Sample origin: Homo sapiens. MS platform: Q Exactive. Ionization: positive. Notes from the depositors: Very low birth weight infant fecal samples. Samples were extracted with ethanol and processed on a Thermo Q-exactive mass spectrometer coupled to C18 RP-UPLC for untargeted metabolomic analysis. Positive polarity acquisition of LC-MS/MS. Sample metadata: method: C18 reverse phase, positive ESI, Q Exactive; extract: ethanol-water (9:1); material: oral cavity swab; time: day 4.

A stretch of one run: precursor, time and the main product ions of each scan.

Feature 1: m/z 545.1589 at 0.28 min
peak	ProductMz	Abundance
1	425.1145	91
2	366.0995	113
3	365.1021	630
4	335.0825	63
5	317.0717	46
6	313.0599	40
7	306.0735	104
8	305.0711	462
9	276.0634	26
10	275.0611	103
11	263.0618	93
12	262.0446	32
13	257.0504	54
14	253.0394	32
15	246.0523	218
16	245.0506	999
17	241.0394	35
18	232.0343	80
19	228.0414	26
20	227.0401	124
21	215.0398	37
22	211.0287	55
23	203.0527	57
24	203.0392	45
25	202.0235	47
26	197.0296	27
27	196.0238	26
28	190.0236	28
29	187.0179	33
30	185.0294	116
31	181.0182	47
32	173.0296	77
33	167.0195	25
34	161.0296	52
35	155.0188	70
36	143.0190	96

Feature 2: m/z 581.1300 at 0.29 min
peak	ProductMz	Abundance
1	437.1138	29
2	426.1195	34
3	425.1144	91
4	419.0810	30
5	402.0722	144
6	401.0695	530
7	366.0953	46
8	365.0935	156
9	335.0827	64
10	317.0718	36
11	306.0736	114
12	305.0711	474
13	287.0603	25
14	279.0383	33
15	275.0613	88
16	263.0608	96
17	261.0277	28
18	257.0482	58
19	257.0294	59
20	246.0523	199
21	245.0505	999
22	240.0199	20
23	239.0172	119
24	228.0424	36
25	227.0402	160
26	203.0400	41
27	197.0294	29
28	185.0292	126
29	173.0297	67
30	167.0182	34
31	161.0293	78
32	155.0189	84
33	143.0188	112
34	85.0284	26

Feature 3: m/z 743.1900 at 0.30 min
peak	ProductMz	Abundance
1	426.1168	21
2	425.1141	80
3	402.0717	62
4	401.0698	237
5	366.0955	49
6	365.0931	230
7	335.0826	38
8	306.0728	34
9	305.0711	165
10	293.0720	24
11	276.0638	23
12	275.0607	126
13	263.0611	71
14	257.0505	65
15	257.0269	34
16	246.0523	187
17	245.0505	999
18	239.0167	62
19	227.0400	64
20	215.0401	26
21	197.0292	35
22	185.0294	95
23	173.0294	43
24	161.0290	36
25	155.0188	53
26	143.0187	65

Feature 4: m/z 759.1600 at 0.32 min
peak	ProductMz	Abundance
1	657.5748	24
2	616.6578	30
3	602.2238	25
4	441.0919	223
5	435.0577	33
6	418.0510	99
7	417.0468	632
8	399.0822	108
9	381.0695	161
10	351.0595	45
11	321.0489	400
12	291.0397	160
13	280.0424	30
14	279.0385	292
15	273.0278	118
16	273.0026	31
17	262.0317	52
18	261.0280	999
19	243.0181	161
20	237.0283	85
21	219.0177	141
22	201.0068	181
23	189.0065	181
24	182.9975	34
25	170.9963	256
26	158.9966	98
27	82.8865	22
28	78.0344	21

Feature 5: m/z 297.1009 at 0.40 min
peak	ProductMz	Abundance
1	297.1006	624
2	269.1061	53
3	233.0443	25
4	188.1185	31
5	166.0723	395
6	165.1022	27
7	163.0866	30
8	150.0661	22
9	145.0495	24
10	141.0183	30
11	137.0591	21
12	127.0388	33
13	123.0738	67
14	123.0441	136
15	122.0713	999
16	119.0701	26
17	109.0652	21
18	101.0597	112
19	99.0440	54
20	97.0284	60
21	87.0441	37
22	85.0285	56
23	83.0492	30
24	81.0700	22
25	81.0447	39
26	69.0337	27

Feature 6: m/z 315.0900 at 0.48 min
peak	ProductMz	Abundance
1	173.0122	36
2	165.0546	53
3	164.0425	20
4	163.0390	200
5	153.0546	27
6	150.0631	101
7	149.0598	999
8	147.0440	54
9	123.0440	207
10	105.0335	172

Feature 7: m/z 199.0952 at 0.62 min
peak	ProductMz	Abundance
1	199.0945	999
2	182.0909	82
3	181.0858	786
4	164.0789	58
5	163.0753	423
6	155.0702	57
7	154.0850	99
8	153.0910	308
9	141.0547	60
10	140.0794	60
11	140.0467	61
12	139.0753	826
13	136.0838	64
14	135.0804	626
15	127.0751	58
16	125.0959	54
17	125.0597	53
18	123.0440	369
19	121.0648	238
20	112.0757	95
21	111.0804	398
22	111.0441	116
23	109.0648	252
24	107.0855	168
25	99.0803	81
26	99.0440	340
27	97.0648	162
28	95.0855	54
29	95.0491	476
30	93.0699	317
31	85.0285	60
32	83.0493	75
33	79.0544	81
34	71.0494	149
35	67.0545	56
36	55.0182	54

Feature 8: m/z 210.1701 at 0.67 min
peak	ProductMz	Abundance
1	205.0384	44
2	193.0858	52
3	187.0279	109
4	181.0859	120
5	167.0703	999
6	165.0913	22
7	165.0549	21
8	153.0548	21
9	151.0757	54
10	151.0392	23
11	149.0598	523
12	147.0803	24
13	137.0601	28
14	135.0807	22
15	133.0646	23
16	125.0597	28
17	123.0804	43
18	123.0441	40
19	121.0648	60
20	119.0854	23
21	109.0648	43
22	107.0855	25
23	107.0491	21
24	105.0698	33
25	105.0335	226
26	99.0441	49
27	95.0855	27
28	95.0492	46
29	93.0699	45
30	81.0699	23

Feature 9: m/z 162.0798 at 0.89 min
peak	ProductMz	Abundance
1	144.0622	45
2	139.9821	600
3	138.9860	60
4	137.9867	37
5	135.0804	43
6	131.0491	34
7	127.0517	54
8	125.0961	36
9	118.0463	403
10	117.0547	48
11	116.9662	246
12	114.9708	22
13	113.9636	22
14	109.0410	180
15	107.0855	51
16	105.0698	22
17	105.0335	999
18	99.0441	49
19	98.9556	28
20	97.0283	22
21	95.0492	31
22	91.0541	21
23	85.0285	41
24	84.9598	26
25	83.0492	40
26	83.0130	20
27	81.0699	36
28	80.9452	86
29	79.0544	26
30	73.0286	20
31	71.0494	56
32	69.0337	46
33	56.9652	50

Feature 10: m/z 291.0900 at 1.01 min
peak	ProductMz	Abundance
1	291.0860	55
2	257.1381	37
3	239.1270	56
4	237.1136	24
5	221.1179	31
6	209.1169	50
7	207.0651	81
8	179.0704	54
9	169.0858	30
10	169.0499	29
11	167.1068	30
12	165.0548	165
13	163.0388	26
14	161.0596	54
15	155.0703	24
16	153.0546	25
17	151.0753	58
18	151.0390	28
19	147.0441	192
20	140.0423	97
21	139.0390	999
22	127.0754	31
23	126.0549	35
24	125.0600	32
25	124.0474	46
26	123.0804	23
27	123.0441	558
28	119.0492	35
29	114.0913	23
30	111.0802	24
31	109.0649	23
32	99.0442	58
33	97.0648	23
34	97.0287	23
35	95.0492	72
36	83.0494	22

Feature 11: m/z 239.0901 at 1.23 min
peak	ProductMz	Abundance
1	239.0894	999
2	227.0229	106
3	221.1149	154
4	221.0808	437
5	203.0702	190
6	193.0860	287
7	181.0854	173
8	179.1065	104
9	179.0702	414
10	175.0756	223
11	165.0548	93
12	163.0754	279
13	161.0600	92
14	153.0911	104
15	151.0755	253
16	147.0802	91
17	147.0439	94
18	146.9963	117
19	139.0389	639
20	137.0597	91
21	135.0804	97
22	133.0650	112
23	128.9860	145
24	125.0600	90
25	123.0808	106
26	123.0440	287
27	119.0856	95
28	116.9859	100
29	109.0650	157
30	105.0336	286
31	99.0439	150
32	97.0649	89
33	95.0491	159
34	89.0596	134
35	71.0493	113
36	59.0495	118

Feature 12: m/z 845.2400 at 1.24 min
peak	ProductMz	Abundance
1	492.3966	25
2	353.9511	27
3	292.0893	103
4	291.0857	720
5	194.1864	25
6	165.0543	204
7	151.0396	27
8	147.0440	46
9	140.0420	42
10	139.0390	999
11	123.0440	399

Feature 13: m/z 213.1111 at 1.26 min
peak	ProductMz	Abundance
1	213.1098	999
2	196.1065	87
3	195.1015	612
4	195.0656	69
5	177.0910	270
6	170.0894	78
7	169.0860	673
8	167.1066	77
9	167.0706	49
10	167.0339	131
11	153.0910	321
12	153.0550	53
13	151.0754	340
14	151.0395	55
15	149.0961	280
16	141.0546	98
17	135.0804	205
18	135.0443	42
19	133.1010	62
20	131.0855	156
21	125.0961	73
22	125.0597	83
23	123.0804	121
24	121.1012	104
25	111.0803	64
26	109.0648	168
27	107.0855	351
28	105.0699	65
29	99.0439	54
30	95.0854	51
31	95.0491	70
32	93.0699	149
33	91.0541	43
34	81.0700	42
35	79.0544	56
36	73.0286	48

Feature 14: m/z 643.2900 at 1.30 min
peak	ProductMz	Abundance
1	532.7181	28
2	384.1351	198
3	383.1313	999
4	382.8816	26
5	284.1550	100
6	283.1505	837
7	283.1180	71
8	223.0951	155
9	221.0783	155
10	220.0698	30
11	175.2113	25
12	161.1610	29
13	139.0388	49
14	99.9486	28
15	74.0362	22

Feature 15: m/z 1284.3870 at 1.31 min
peak	ProductMz	Abundance
1	423.1284	50
2	292.0893	110
3	291.0858	999
4	289.0698	36
5	165.0546	162
6	147.0437	51
7	139.0389	509
8	123.0439	260

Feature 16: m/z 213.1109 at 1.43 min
peak	ProductMz	Abundance
1	213.1100	999
2	195.1015	465
3	177.0911	306
4	168.1004	87
5	167.1067	176
6	167.0699	195
7	155.0700	113
8	153.0910	799
9	153.0549	107
10	151.0758	96
11	151.0391	134
12	149.0962	350
13	137.0598	95
14	135.0803	401
15	131.0856	197
16	125.0961	220
17	125.0597	236
18	121.1011	176
19	121.0646	88
20	111.0805	150
21	111.0440	104
22	110.0600	100
23	109.0647	243
24	107.0854	386
25	107.0491	103
26	99.0440	214
27	97.0647	130
28	95.0855	135
29	95.0491	213
30	93.0699	246
31	85.0649	93
32	81.0700	123
33	79.0544	140
34	71.0494	101
35	69.0338	94
36	67.0545	97

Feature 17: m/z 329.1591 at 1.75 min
peak	ProductMz	Abundance
1	329.1562	838
2	293.1743	436
3	230.1390	579
4	225.1120	753
5	209.1171	320
6	207.1018	392
7	167.1065	378
8	155.1066	400
9	153.0911	369
10	151.0754	442
11	149.0961	999
12	139.0755	358
13	137.0960	548
14	130.1227	965
15	127.1117	573
16	125.0961	457
17	125.0596	569
18	123.1168	491
19	123.0803	557
20	121.1012	520
21	121.0648	498
22	111.0803	390
23	109.1012	378
24	109.0648	838
25	107.0854	552
26	107.0491	601
27	99.0441	641
28	97.0647	466
29	95.0855	521
30	95.0491	607
31	93.0699	473
32	85.0649	349
33	85.0284	550
34	81.0700	478
35	71.0494	500
36	69.0337	366

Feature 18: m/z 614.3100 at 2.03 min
peak	ProductMz	Abundance
1	435.1658	34
2	418.1585	90
3	417.1544	312
4	399.1442	48
5	387.1437	40
6	285.0207	35
7	281.1012	33
8	263.0909	75
9	253.1429	72
10	251.0910	101
11	250.1165	28
12	249.1120	237
13	235.1323	69
14	235.0965	168
15	234.0843	36
16	233.0808	298
17	221.0807	66
18	219.1014	47
19	219.0669	28
20	217.1221	46
21	205.0856	44
22	201.0547	30
23	195.0642	26
24	189.0537	27
25	187.0754	66
26	182.0529	46
27	181.0495	999
28	168.0737	68
29	167.0703	801
30	156.0116	60
31	155.0704	32
32	151.0391	57
33	137.0599	48
34	116.1069	43
35	107.0492	78
36	85.0285	30

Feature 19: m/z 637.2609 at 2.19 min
peak	ProductMz	Abundance
1	446.1898	53
2	445.1855	195
3	427.1747	72
4	409.1642	42
5	393.1883	26
6	305.1375	70
7	303.0855	164
8	294.1413	154
9	293.1379	999
10	291.0865	33
11	285.0754	96
12	277.1428	38
13	276.1306	52
14	275.1274	382
15	267.1564	161
16	248.1361	30
17	247.1327	221
18	215.1391	299
19	197.1284	200
20	181.0496	91
21	173.1367	68
22	172.1333	861
23	165.0548	69
24	163.0390	137
25	155.1263	73
26	154.1227	957
27	153.0545	51
28	151.0390	133
29	147.0441	52
30	139.0390	78
31	137.0961	151
32	124.0474	31
33	123.0440	520
34	109.1012	117
35	69.0702	24
36	56.0500	41

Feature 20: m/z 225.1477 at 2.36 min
peak	ProductMz	Abundance
1	225.1464	999
2	209.1173	200
3	208.1419	142
4	207.1379	919
5	191.1065	569
6	189.1272	232
7	189.0910	183
8	167.1066	128
9	165.1274	202
10	165.0910	186
11	163.1117	233
12	161.0961	249
13	149.0961	308
14	147.1168	174
15	145.1011	173
16	139.0752	157
17	137.0961	254
18	133.1011	148
19	123.0804	220
20	121.1011	173
21	121.0647	132
22	119.0855	208
23	111.0804	202
24	109.0648	285
25	109.0284	278
26	107.0855	205
27	105.0699	179
28	99.0440	373
29	97.0648	178
30	95.0855	198
31	95.0491	330
32	93.0699	185
33	85.0648	148
34	83.0492	127
35	81.0700	175
36	71.0494	251

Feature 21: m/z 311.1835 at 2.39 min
peak	ProductMz	Abundance
1	311.1817	999
2	293.1736	266
3	275.1632	156
4	225.1120	214
5	209.1171	585
6	181.1222	162
7	171.1166	177
8	163.1117	213
9	153.0910	193
10	149.0961	162
11	147.1167	168
12	145.1012	179
13	137.0960	206
14	135.1167	179
15	135.0803	168
16	133.1011	205
17	127.1116	225
18	127.0752	232
19	125.0960	388
20	125.0596	465
21	123.0803	304
22	121.1011	243
23	119.0854	270
24	111.0804	241
25	109.1011	286
26	109.0647	240
27	107.0854	424
28	105.0698	186
29	99.0804	265
30	99.0440	328
31	95.0854	288
32	95.0490	185
33	93.0698	297
34	83.0492	166
35	81.0700	263
36	71.0494	285

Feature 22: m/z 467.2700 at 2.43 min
peak	ProductMz	Abundance
1	467.2673	999
2	449.2594	80
3	351.1781	52
4	265.1415	44
5	251.1252	59
6	185.0805	66
7	165.0902	61
8	153.0912	46
9	153.0543	45
10	151.0753	47
11	149.0960	43
12	145.0495	50
13	140.0683	70
14	139.0752	59
15	139.0387	56
16	137.1323	109
17	137.0598	48
18	131.0854	49
19	127.0386	67
20	125.0959	60
21	123.0803	45
22	123.0431	45
23	121.0646	43
24	115.0390	52
25	111.0806	41
26	109.0648	63
27	107.0855	60
28	99.0440	102
29	97.0649	49
30	97.0282	64
31	95.0855	54
32	95.0492	59
33	93.0699	74
34	85.0285	89
35	81.0700	102
36	69.0338	122

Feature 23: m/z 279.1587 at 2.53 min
peak	ProductMz	Abundance
1	279.1565	999
2	261.1839	90
3	261.1479	235
4	243.1375	177
5	181.1223	85
6	175.1116	119
7	175.0753	89
8	163.1117	197
9	159.1169	85
10	151.1116	88
11	151.0753	88
12	149.0960	198
13	145.1011	125
14	135.0804	123
15	133.1011	129
16	127.1116	132
17	125.0960	155
18	125.0596	91
19	123.0803	133
20	121.1011	157
21	121.0647	89
22	119.0855	126
23	111.0803	162
24	109.1012	100
25	109.0648	341
26	107.0855	199
27	107.0491	96
28	105.0698	123
29	99.0803	87
30	99.0439	118
31	97.0647	93
32	95.0855	155
33	95.0490	137
34	93.0699	151
35	81.0699	179
36	71.0494	167

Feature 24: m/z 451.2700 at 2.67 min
peak	ProductMz	Abundance
1	451.2757	999
2	433.2673	37
3	393.2315	45
4	335.1831	117
5	335.1456	92
6	309.1300	58
7	251.1250	60
8	245.1378	42
9	227.1278	41
10	213.1115	42
11	189.1120	42
12	165.0909	39
13	161.0595	35
14	153.0911	67
15	151.0751	43
16	149.0960	37
17	137.0960	36
18	137.0598	46
19	135.0803	40
20	133.1012	47
21	125.0961	107
22	123.0804	73
23	121.1012	36
24	111.0804	59
25	109.0647	53
26	107.0856	63
27	99.0440	51
28	97.1011	42
29	95.0856	59
30	95.0491	46
31	93.0699	46
32	85.0648	42
33	83.0856	50
34	81.0701	54
35	71.0495	38
36	59.0497	35

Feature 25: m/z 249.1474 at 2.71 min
peak	ProductMz	Abundance
1	249.1464	999
2	231.1377	115
3	213.1283	46
4	203.1427	57
5	191.1064	72
6	189.1273	84
7	189.0904	89
8	185.1319	52
9	173.0963	64
10	171.1164	70
11	163.1116	105
12	161.0960	65
13	149.0959	61
14	147.1167	71
15	147.0804	50
16	145.1012	99
17	143.0854	46
18	135.0804	75
19	133.1010	82
20	131.0856	72
21	123.0804	63
22	121.1011	133
23	121.0648	77
24	119.0854	77
25	111.0803	50
26	109.1011	48
27	109.0648	114
28	107.0854	101
29	105.0698	98
30	99.0440	86
31	95.0855	81
32	95.0491	74
33	93.0698	109
34	81.0700	96
35	79.0543	54
36	71.0494	61

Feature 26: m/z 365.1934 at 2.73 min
peak	ProductMz	Abundance
1	365.1928	999
2	347.1842	97
3	259.1325	90
4	209.1155	45
5	195.1001	71
6	183.1012	57
7	165.0909	84
8	163.1118	47
9	161.0960	45
10	151.0753	72
11	149.0961	63
12	149.0593	47
13	145.1010	57
14	137.0960	59
15	135.0803	58
16	133.1011	55
17	125.0960	89
18	123.0803	103
19	121.1011	49
20	119.0855	68
21	111.0804	54
22	109.1012	59
23	109.0648	87
24	107.0854	95
25	105.0698	47
26	99.0804	66
27	99.0440	131
28	97.0648	56
29	95.0855	108
30	95.0491	76
31	93.0699	83
32	85.0648	90
33	83.0492	60
34	81.0700	89
35	71.0494	60
36	67.0545	48

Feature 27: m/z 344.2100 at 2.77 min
peak	ProductMz	Abundance
1	291.1951	694
2	273.1847	397
3	209.1170	477
4	183.1015	411
5	163.1117	554
6	163.0753	520
7	155.1066	662
8	153.0910	394
9	151.1117	413
10	149.0960	376
11	141.0909	407
12	137.0960	673
13	135.0804	383
14	133.1011	406
15	127.1116	516
16	125.0960	731
17	123.0803	703
18	121.1011	576
19	119.0854	497
20	111.0803	534
21	109.1011	628
22	109.0647	441
23	107.0854	678
24	99.0804	509
25	99.0440	504
26	97.0647	554
27	95.0855	999
28	95.0490	388
29	93.0699	640
30	85.0648	396
31	83.0856	381
32	81.0700	759
33	79.0543	400
34	71.0494	436
35	67.0545	447
36	59.0496	492

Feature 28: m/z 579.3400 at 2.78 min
peak	ProductMz	Abundance
1	463.2690	499
2	335.1851	400
3	227.1283	730
4	209.1176	383
5	191.0701	602
6	189.1125	374
7	181.0495	453
8	167.0703	817
9	163.1122	363
10	153.0917	377
11	151.0748	718
12	149.0967	353
13	145.1017	395
14	143.1071	398
15	137.0968	367
16	133.1011	629
17	127.0758	418
18	125.0960	999
19	123.0803	596
20	121.1010	576
21	119.0859	374
22	109.1012	490
23	109.0649	567
24	107.0853	581
25	105.0704	361
26	99.0807	367
27	99.0442	488
28	97.0648	586
29	95.0853	550
30	95.0492	654
31	93.0698	674
32	83.0858	397
33	81.0700	875
34	79.0546	398
35	67.0545	520
36	55.0548	367

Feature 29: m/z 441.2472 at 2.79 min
peak	ProductMz	Abundance
1	441.2477	999
2	183.1021	295
3	167.1068	244
4	165.0909	359
5	163.1118	273
6	155.1069	275
7	153.0912	380
8	151.0754	244
9	149.0963	395
10	143.1066	272
11	141.0910	239
12	139.0753	265
13	137.0963	321
14	137.0596	236
15	135.0803	392
16	133.1012	388
17	127.1117	310
18	127.0753	420
19	125.0961	690
20	123.0804	469
21	121.1012	288
22	119.0856	342
23	111.0804	450
24	109.1011	432
25	109.0648	470
26	107.0855	622
27	105.0699	234
28	99.0440	595
29	97.0648	288
30	95.0854	523
31	95.0491	434
32	93.0699	342
33	83.0492	288
34	81.0700	417
35	71.0494	285
36	59.0495	321

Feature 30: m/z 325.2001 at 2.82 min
peak	ProductMz	Abundance
1	325.1978	809
2	307.1887	650
3	289.1784	933
4	165.0910	405
5	163.1118	542
6	155.1065	423
7	153.0910	446
8	151.1118	392
9	149.0961	483
10	145.1012	474
11	139.0754	464
12	137.0960	642
13	135.0804	517
14	133.1012	423
15	127.1116	486
16	125.0961	579
17	123.0804	795
18	121.1012	493
19	121.0647	999
20	119.0855	548
21	111.0804	429
22	109.1011	590
23	109.0647	625
24	107.0855	750
25	107.0491	559
26	105.0699	423
27	99.0804	572
28	99.0440	827
29	97.0648	688
30	95.0855	874
31	95.0491	483
32	93.0699	820
33	85.0648	438
34	83.0493	424
35	81.0700	716
36	71.0494	521

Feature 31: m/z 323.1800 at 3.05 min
peak	ProductMz	Abundance
1	323.1826	999
2	305.2104	84
3	305.1736	207
4	287.1636	177
5	277.1407	101
6	221.1172	135
7	167.1067	91
8	165.0911	88
9	153.0911	234
10	151.0754	82
11	149.0961	116
12	137.0961	94
13	135.0803	187
14	133.1012	96
15	127.1117	95
16	125.0960	179
17	123.0804	131
18	121.1012	107
19	121.0646	82
20	119.0854	102
21	111.0803	94
22	109.1012	104
23	109.0648	161
24	107.0855	184
25	107.0491	239
26	105.0699	91
27	99.0804	122
28	99.0440	118
29	97.0648	136
30	95.0855	176
31	95.0492	108
32	93.0698	152
33	85.0649	95
34	81.0700	144
35	71.0494	104
36	69.0701	85

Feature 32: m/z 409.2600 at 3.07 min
peak	ProductMz	Abundance
1	409.2565	999
2	335.2195	63
3	293.1713	72
4	267.1569	77
5	249.1460	69
6	209.1158	52
7	205.1223	59
8	183.1015	59
9	165.0910	63
10	163.1116	55
11	161.0961	52
12	155.1067	60
13	153.0912	54
14	149.0962	69
15	145.1013	56
16	137.0961	75
17	135.0804	66
18	133.1012	63
19	127.1118	66
20	125.0961	137
21	123.0804	94
22	121.1011	66
23	119.0855	73
24	109.1012	80
25	109.0648	100
26	107.0855	132
27	99.0805	57
28	99.0441	142
29	97.0649	63
30	95.0856	96
31	95.0491	65
32	93.0699	92
33	85.0649	88
34	83.0493	64
35	81.0700	75
36	71.0494	67

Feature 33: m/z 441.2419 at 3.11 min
peak	ProductMz	Abundance
1	441.2449	999
2	183.1012	145
3	167.1068	156
4	165.0912	170
5	163.1118	204
6	155.1066	244
7	153.0911	291
8	151.0754	150
9	149.0961	210
10	147.1169	144
11	145.1012	157
12	139.0754	154
13	137.0961	152
14	135.0804	196
15	133.1012	195
16	127.1117	264
17	127.0753	193
18	125.0961	368
19	125.0598	158
20	123.0805	271
21	121.1012	206
22	119.0855	194
23	111.0804	200
24	109.1012	247
25	109.0648	262
26	107.0856	362
27	105.0700	144
28	99.0805	145
29	99.0440	339
30	97.0649	195
31	95.0855	358
32	95.0491	214
33	93.0699	250
34	83.0492	163
35	81.0700	255
36	71.0494	174

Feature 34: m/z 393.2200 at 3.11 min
peak	ProductMz	Abundance
1	393.2246	999
2	233.1149	186
3	213.1119	144
4	205.1219	111
5	175.0964	132
6	165.0908	95
7	163.1119	121
8	155.1066	104
9	153.0912	104
10	151.1118	96
11	149.0962	154
12	145.1012	116
13	137.0961	128
14	135.0805	130
15	133.1012	123
16	127.1117	148
17	127.0753	120
18	125.0961	263
19	123.0804	183
20	121.1011	157
21	119.0856	118
22	111.0804	144
23	109.1012	151
24	109.0647	189
25	107.0855	219
26	99.0804	124
27	99.0440	252
28	97.0647	99
29	95.0855	202
30	95.0491	132
31	93.0699	159
32	85.0648	117
33	83.0857	113
34	83.0492	119
35	81.0700	172
36	71.0494	152

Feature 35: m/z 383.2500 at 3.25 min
peak	ProductMz	Abundance
1	365.2327	450
2	347.2224	394
3	291.1945	472
4	193.1222	453
5	165.0909	441
6	153.0911	396
7	149.0961	524
8	145.1012	444
9	143.1066	437
10	137.0961	452
11	135.1167	426
12	135.0804	522
13	133.1012	675
14	131.0856	398
15	127.1116	463
16	125.0961	987
17	123.0803	686
18	121.1012	583
19	119.0855	552
20	111.0804	599
21	109.1012	679
22	109.0648	584
23	107.0855	999
24	99.0804	571
25	99.0440	844
26	97.1013	424
27	97.0647	446
28	95.0855	989
29	95.0491	481
30	93.0699	875
31	85.0648	448
32	83.0493	469
33	81.0700	802
34	79.0544	426
35	71.0494	491
36	67.0545	454

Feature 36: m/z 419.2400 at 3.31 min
peak	ProductMz	Abundance
1	419.2361	999
2	361.2356	41
3	303.1564	33
4	229.1433	37
5	215.1272	40
6	193.1220	35
7	189.1108	33
8	173.1161	34
9	155.1066	39
10	153.0911	33
11	151.1118	36
12	149.0959	37
13	141.0909	34
14	133.1011	43
15	125.0961	107
16	123.0803	51
17	121.1012	47
18	119.0854	40
19	111.0804	42
20	109.1011	74
21	109.0647	32
22	107.0855	64
23	99.0804	50
24	99.0440	45
25	97.1012	49
26	97.0648	35
27	95.0855	94
28	95.0491	41
29	93.0699	71
30	83.0857	41
31	83.0492	39
32	81.0700	70
33	71.0494	44
34	67.0545	53
35	59.0495	49
36	55.0546	38

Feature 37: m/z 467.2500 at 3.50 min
peak	ProductMz	Abundance
1	223.1321	548
2	167.1067	415
3	165.0908	472
4	163.1117	553
5	159.1167	376
6	153.0911	476
7	151.1119	412
8	149.0959	508
9	147.1168	556
10	145.1011	429
11	137.0961	431
12	135.0804	550
13	133.1010	730
14	127.1117	444
15	127.0753	410
16	125.0960	999
17	123.0803	632
18	121.1012	591
19	119.0856	489
20	111.0804	497
21	109.1012	774
22	109.0647	697
23	107.0855	997
24	105.0698	469
25	99.0805	425
26	99.0440	891
27	97.1012	387
28	97.0648	528
29	95.0855	970
30	95.0491	489
31	93.0699	676
32	85.0648	400
33	83.0492	409
34	81.0700	760
35	71.0494	446
36	67.0545	485

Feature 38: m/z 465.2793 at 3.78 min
peak	ProductMz	Abundance
1	465.2836	999
2	415.2487	255
3	397.2375	284
4	261.1479	407
5	191.0701	389
6	183.0654	348
7	169.0498	562
8	165.1275	260
9	163.1115	278
10	153.0547	255
11	151.1119	258
12	149.0963	275
13	147.1168	289
14	135.0804	252
15	133.1011	424
16	125.0961	533
17	123.0804	394
18	121.1011	415
19	119.0856	371
20	111.0807	253
21	109.1012	461
22	109.0648	392
23	107.0855	488
24	105.0698	345
25	99.0804	353
26	97.0648	305
27	95.0855	770
28	95.0491	337
29	93.0699	499
30	83.0856	301
31	81.0700	569
32	79.0544	262
33	71.0494	318
34	69.0702	334
35	67.0546	465
36	55.0547	272

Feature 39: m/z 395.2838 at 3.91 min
peak	ProductMz	Abundance
1	303.2307	662
2	165.1275	319
3	163.1115	644
4	155.1066	385
5	151.1119	320
6	149.1325	340
7	149.0961	342
8	147.1169	353
9	145.1012	350
10	135.1168	463
11	135.0805	339
12	133.1011	509
13	127.1117	420
14	125.0961	671
15	123.0804	402
16	121.1012	627
17	119.0857	444
18	111.0804	400
19	109.1012	949
20	109.0648	513
21	107.0855	906
22	105.0699	344
23	99.0804	547
24	99.0440	854
25	97.0648	741
26	95.0855	999
27	95.0492	302
28	93.0699	835
29	85.0649	452
30	83.0492	340
31	81.0700	856
32	79.0545	297
33	71.0858	404
34	71.0494	454
35	69.0702	494
36	67.0546	442

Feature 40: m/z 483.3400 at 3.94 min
peak	ProductMz	Abundance
1	447.3032	380
2	429.3012	412
3	183.1016	710
4	165.0909	391
5	159.1169	336
6	155.1065	389
7	153.0910	431
8	151.1118	516
9	149.0959	335
10	147.1169	450
11	145.1011	382
12	137.0961	421
13	135.1167	360
14	133.1012	700
15	125.0961	919
16	123.0804	732
17	121.1011	583
18	119.0854	494
19	111.0804	463
20	109.1012	787
21	109.0648	470
22	107.0855	859
23	105.0699	420
24	99.0804	496
25	99.0441	528
26	97.1012	524
27	97.0648	437
28	95.0855	999
29	95.0492	344
30	93.0699	911
31	83.0857	424
32	81.0700	934
33	71.0858	397
34	69.0702	386
35	67.0546	483
36	55.0548	372
